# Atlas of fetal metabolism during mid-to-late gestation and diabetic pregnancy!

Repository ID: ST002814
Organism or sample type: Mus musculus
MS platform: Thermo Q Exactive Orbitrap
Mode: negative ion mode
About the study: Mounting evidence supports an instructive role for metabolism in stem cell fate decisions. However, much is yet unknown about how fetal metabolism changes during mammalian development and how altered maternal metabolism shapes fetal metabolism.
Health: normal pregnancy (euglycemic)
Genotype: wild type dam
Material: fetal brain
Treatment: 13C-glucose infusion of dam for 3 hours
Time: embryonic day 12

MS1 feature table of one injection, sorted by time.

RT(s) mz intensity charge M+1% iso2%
836 276.8468 1.4e4 - - -
836 388.8187 1.3e4 - - -
836 280.8596 1.3e4 - - -
839 136.9482 2.0e4 - - -
839 123.9451 1.5e4 - - -
843 268.0706 2.0e4 - - -
843 196.9276 1.9e4 - - -
850 388.8909 1.8e4 - - -
853 158.9241 1.7e5 - - -
853 182.9380 6.0e4 - - -
853 362.8214 4.2e4 - - -
853 178.9141 3.1e4 - - -
853 484.8784 2.1e4 - - -
853 184.9355 1.7e4 - - -
853 384.8031 1.7e4 - - -
853 380.8189 1.4e4 - - -
857 340.8390 1.3e5 - - -
857 184.8911 1.7e4 - - -
857 320.8617 1.6e4 - - -
861 182.8952 5.2e4 - - -
864 132.9829 1.5e4 - - -
868 184.9878 2.7e4 - - -
868 152.9257 1.5e4 - - -
875 94.9545 2.4e4 - - -
875 117.0394 1.4e4 - - -
875 156.9384 1.3e4 - - -
875 94.9759 1.2e4 - - -
878 182.9352 8.9e4 - - -
878 182.9876 6.9e4 - - -
878 182.9457 2.2e4 - - -
885 209.8921 3.1e4 - - -
885 185.0289 2.3e4 - - -
885 198.9077 2.3e4 - - -
885 420.8054 1.5e4 - - -
885 156.9537 1.3e4 - - -
889 398.8232 7.3e4 - - -
889 123.9451 3.2e4 - - -
892 176.9409 2.8e4 - - -
896 194.9390 2.9e4 - - -
896 150.9368 1.3e4 - - -
900 182.9562 8.7e4 - - -
900 182.9471 2.1e4 - - -
903 206.0457 6.9e4 - - -
903 185.0261 3.6e4 - - -
903 234.9317 1.6e4 - - -
910 250.0360 6.6e4 - - -
910 416.8322 1.3e4 - - -
917 183.0289 1.1e5 - - -
917 95.0034 2.6e4 - - -
921 182.9816 1.6e4 - - -
921 172.9161 1.5e4 - - -
924 105.9345 3.0e4 - - -
924 184.9893 2.2e4 - - -
924 293.7853 1.8e4 - - -
927 75.0073 2.3e5 - - -
927 392.8625 4.5e4 - - -
931 182.9352 9.4e4 - - -
935 235.9528 8.3e4 - - -
935 184.9315 3.2e4 - - -
935 313.9302 1.9e4 - - -
935 172.9755 1.4e4 - - -
938 182.9903 8.1e4 - - -
942 158.9747 2.2e4 - - -
942 430.8724 1.5e4 - - -
942 232.9362 1.4e4 - - -
945 182.9966 2.5e4 - - -
949 325.1835 2.5e4 - - -
949 330.9212 2.5e4 - - -
949 142.9618 1.6e4 - - -
952 74.9924 5.9e4 - - -
952 185.0276 3.3e4 - - -
952 212.9494 1.7e4 - - -
952 348.8604 1.3e4 - - -
955 188.9534 1.3e4 - - -
959 140.9642 1.0e5 - - -
959 184.8946 2.8e4 - - -
963 182.8987 8.5e4 - - -
963 408.8999 2.1e4 - - -
963 148.9605 1.9e4 - - -
966 314.8852 1.2e5 - - -
966 214.9328 1.3e4 - - -
969 252.9434 2.4e4 - - -
973 141.9650 1.5e4 - - -
973 316.8816 1.5e4 - - -
976 406.9014 1.7e5 - - -
976 79.9556 1.3e4 - - -
976 94.9823 1.3e4 - - -
980 370.8518 1.4e4 - - -
983 183.0270 7.5e4 - - -
983 184.8920 2.8e4 - - -
983 232.9488 1.7e4 - - -
986 407.9009 3.8e4 - - -
986 184.9882 3.0e4 - - -
986 394.8587 1.4e4 - - -
990 154.9584 5.5e4 - - -
990 292.9157 1.6e4 - - -
990 270.8925 1.4e4 - - -
993 172.9691 2.4e5 - - -
993 95.0035 2.3e4 - - -
993 315.8847 2.2e4 - - -
993 168.9599 2.1e4 - - -
993 388.8532 1.5e4 - - -
993 173.9689 1.4e4 - - -
997 156.9418 1.2e5 - - -
997 182.9870 5.6e4 - - -
997 329.9237 4.1e4 - - -
997 414.8441 4.0e4 - - -
997 372.8754 2.3e4 - - -
997 280.9042 1.9e4 - - -
997 350.8936 1.5e4 - - -
1000 182.8995 5.9e4 - - -
1000 336.8673 3.7e4 1 22 -
1000 276.9256 1.7e4 - - -
1000 94.9555 1.4e4 - - -
1004 251.9465 2.9e4 1 21 -
1004 198.9484 1.5e4 - - -
1004 354.9031 1.4e4 - - -
1004 372.9139 1.4e4 - - -
1007 255.9180 1.8e4 - - -
1007 436.8256 1.7e4 - - -
1010 154.9709 2.8e4 - - -
1014 410.8346 1.3e4 - - -
1017 354.8778 7.2e4 - - -
1017 114.9502 2.1e4 - - -
1017 182.9993 1.8e4 - - -
1024 254.9185 1.6e5 - - -
1024 156.9070 4.2e4 - - -
1024 152.9823 1.7e4 - - -
1028 160.9086 1.8e4 - - -
1028 182.9815 1.6e4 - - -
1028 158.9075 1.6e4 - - -
1028 182.9269 1.3e4 - - -
1031 254.9306 1.7e4 - - -
1031 498.8263 1.5e4 - - -
1038 182.9375 7.8e4 - - -
1038 94.9696 1.9e4 - - -
1042 194.9513 1.1e5 - - -
1042 184.8958 1.6e4 - - -
1045 294.9109 5.0e4 - - -
1045 272.0182 2.2e4 - - -
1049 222.9142 9.1e4 - - -
1049 276.9007 2.3e4 - - -
1049 189.9575 1.4e4 - - -
1049 95.0045 1.3e4 - - -
1049 194.9634 1.3e4 - - -
1052 306.8966 2.6e4 - - -
1056 180.9570 8.7e4 1 14 -
1056 376.8597 4.9e4 - - -
1056 290.0286 3.6e4 - - -
1056 320.8901 1.4e4 - - -
1056 356.0001 1.3e4 - - -
1056 296.8816 1.2e4 - - -
1059 146.9647 2.6e4 - - -
1059 520.8082 2.1e4 - - -
1059 176.9347 1.6e4 - - -
1063 316.8924 2.6e4 - - -
1063 460.8419 2.2e4 - - -
1063 206.9364 1.7e4 - - -
1063 332.8726 1.6e4 - - -
1063 290.8876 1.3e4 - - -
1066 246.9292 9.9e4 1 16 17
1066 312.0105 5.2e4 - - -
1066 234.9440 5.0e4 - - -
1066 224.9148 4.2e4 - - -
1066 288.8947 2.7e4 - - -
1066 426.8540 2.6e4 - - -
1066 482.8246 2.4e4 - - -
1066 342.8723 2.4e4 - - -
1066 94.9820 1.6e4 - - -
1066 548.7940 1.5e4 - - -
1069 328.8782 6.0e4 - - -
1069 312.9012 5.3e4 - - -
1069 262.9074 3.8e4 - - -
1069 377.9820 3.6e4 - - -
1069 300.9159 3.5e4 - - -
1069 448.8360 3.0e4 - - -
1069 288.8861 2.6e4 - - -
1069 323.8737 2.6e4 - - -
1069 260.9228 2.5e4 - - -
1069 335.8822 2.2e4 - - -
1069 343.8697 2.2e4 - - -
1069 94.9689 2.1e4 - - -
1069 429.8370 2.0e4 - - -
1069 286.9217 1.5e4 - - -
1069 382.8647 1.5e4 - - -
1069 247.9112 1.5e4 - - -
1073 394.8490 4.5e4 - - -
1073 434.8414 3.3e4 - - -
1073 264.9078 3.1e4 - - -
1073 421.8496 3.0e4 - - -
1073 352.8931 2.7e4 - - -
1073 378.8723 2.3e4 - - -
1073 368.8676 2.3e4 - - -
1073 436.8437 2.2e4 - - -
1073 184.9533 2.0e4 - - -
1073 258.9086 2.0e4 - - -
1073 118.0076 1.8e4 - - -
1073 417.9748 1.6e4 - - -
1073 483.9455 1.3e4 - - -
1076 372.8923 7.6e4 - - -
